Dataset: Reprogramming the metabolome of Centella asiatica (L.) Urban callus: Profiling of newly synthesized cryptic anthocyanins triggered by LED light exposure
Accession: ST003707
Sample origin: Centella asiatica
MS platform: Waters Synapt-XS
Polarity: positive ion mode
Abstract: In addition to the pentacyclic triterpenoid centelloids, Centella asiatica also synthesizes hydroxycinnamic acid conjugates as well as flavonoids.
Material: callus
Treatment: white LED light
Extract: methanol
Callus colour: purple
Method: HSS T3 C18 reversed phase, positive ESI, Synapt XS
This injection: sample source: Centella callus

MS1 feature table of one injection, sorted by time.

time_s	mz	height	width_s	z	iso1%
148	600.227	2.6e2	8	2	61
148	539.178	2.4e2	5	-	-
148	527.186	2.4e2	3	-	-
148	755.276	2.2e2	2	-	-
148	356.182	7.7e2	15	-	-
148	927.284	7.3e2	8	-	-
148	334.086	5.7e2	2	-	-
148	233.074	5.6e2	5	-	-
148	527.193	3.7e2	5	-	-
148	393.110	2.8e2	8	-	-
149	489.165	4.4e2	5	-	-
149	295.122	2.9e2	4	-	-
149	235.077	2.8e2	3	-	-
149	500.160	2.6e2	4	-	-
149	539.191	2.1e2	4	-	-
149	375.123	5.3e2	3	1	23
149	561.230	5.2e2	5	-	-
149	616.209	3.0e2	8	-	-
149	293.088	2.2e2	4	-	-
149	538.181	6.6e2	6	-	-
149	229.126	4.1e2	7	-	-
149	617.210	3.0e2	3	-	-
149	248.093	2.8e2	1	-	-
149	189.055	7.2e2	7	-	-
149	435.148	7.1e2	5	1	21
149	259.100	6.4e2	13	-	-
149	590.259	2.9e2	1	-	-
149	523.255	2.8e2	2	-	-
149	590.245	5.1e2	4	-	-
149	514.181	4.8e2	5	-	-
149	612.216	2.5e2	4	-	-
150	642.169	3.3e2	3	-	-
150	253.087	2.9e2	4	-	-
150	471.147	2.8e2	2	-	-
150	181.064	2.7e2	7	-	-
150	445.121	2.6e2	4	-	-
150	455.236	2.2e2	6	-	-
150	159.041	6.2e2	10	-	-
150	523.242	3.5e2	8	-	-
150	515.177	2.6e2	1	-	-
